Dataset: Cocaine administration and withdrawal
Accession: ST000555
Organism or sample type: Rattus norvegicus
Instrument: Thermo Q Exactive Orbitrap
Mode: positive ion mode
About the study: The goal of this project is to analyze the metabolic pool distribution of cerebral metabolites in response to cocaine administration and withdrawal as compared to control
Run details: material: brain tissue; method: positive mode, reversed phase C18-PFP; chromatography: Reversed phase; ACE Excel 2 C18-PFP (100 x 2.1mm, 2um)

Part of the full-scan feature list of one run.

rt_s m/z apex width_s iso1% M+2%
360 809.6 4.4e5 1 - -
360 410.5 4.0e5 4 - -
360 818.5 3.8e5 2 - -
360 900.9 3.4e5 2 38 -
360 819.5 3.3e5 3 - -
360 802.5 3.1e5 3 - -
360 619.4 3.0e5 2 - -
360 620.6 2.8e5 3 39 -
360 265.0 2.4e5 2 21 -
360 688.3 2.0e5 3 - -
360 689.4 1.9e5 3 - -
360 603.5 1.8e5 2 - -
360 690.4 1.8e5 2 71 -
360 801.6 1.6e5 3 - -
360 426.3 3.0e5 3 - -
360 505.3 2.7e5 3 - -
360 427.1 2.5e5 3 - -
360 687.4 2.4e5 1 - -
360 507.3 2.4e5 3 34 19
360 820.0 2.4e5 2 79 -
360 692.5 2.2e5 2 - -
360 428.3 1.9e5 3 40 13
360 693.7 1.6e5 2 - -
360 506.3 1.5e5 2 - -
360 503.2 4.7e5 3 36 -
361 204.7 6.9e5 3 12 -
361 208.7 3.2e5 3 - -
361 173.0 7.9e5 2 - -
361 174.9 4.2e5 2 - -
361 206.7 3.9e5 2 - -
361 328.7 3.6e5 2 - -
361 326.7 3.3e5 2 - -
361 330.8 3.2e5 2 20 -
361 177.0 2.9e5 2 - -
361 160.9 2.2e5 2 - -
361 332.8 1.6e5 2 28 -
361 256.9 1.5e5 2 - -
361 204.1 1.5e5 4 - -
361 207.9 1.5e5 2 - -
361 330.0 1.5e5 3 - -
362 282.6 1.4e5 2 - -
363 87.1 3.1e5 5 - -
363 96.9 1.3e5 4 - -
366 608.3 1.8e5 15 - -
371 338.4 1.5e5 2 22 -
372 141.2 1.4e5 16 - -
372 186.9 1.3e5 10 - -
373 268.7 1.3e5 8 19 -
374 282.7 1.7e5 9 - -
375 153.1 1.9e5 6 - -
376 139.1 2.8e5 6 7 -
376 180.3 1.8e5 29 - -
376 198.9 1.4e5 10 - -
378 125.1 2.7e5 9 7 -
378 181.0 4.0e5 25 - -
378 182.0 2.7e5 5 20 -
378 145.2 3.4e5 12 - -
379 96.8 5.4e5 12 - -
379 195.8 1.1e6 11 12 -
380 195.2 2.0e5 15 - -
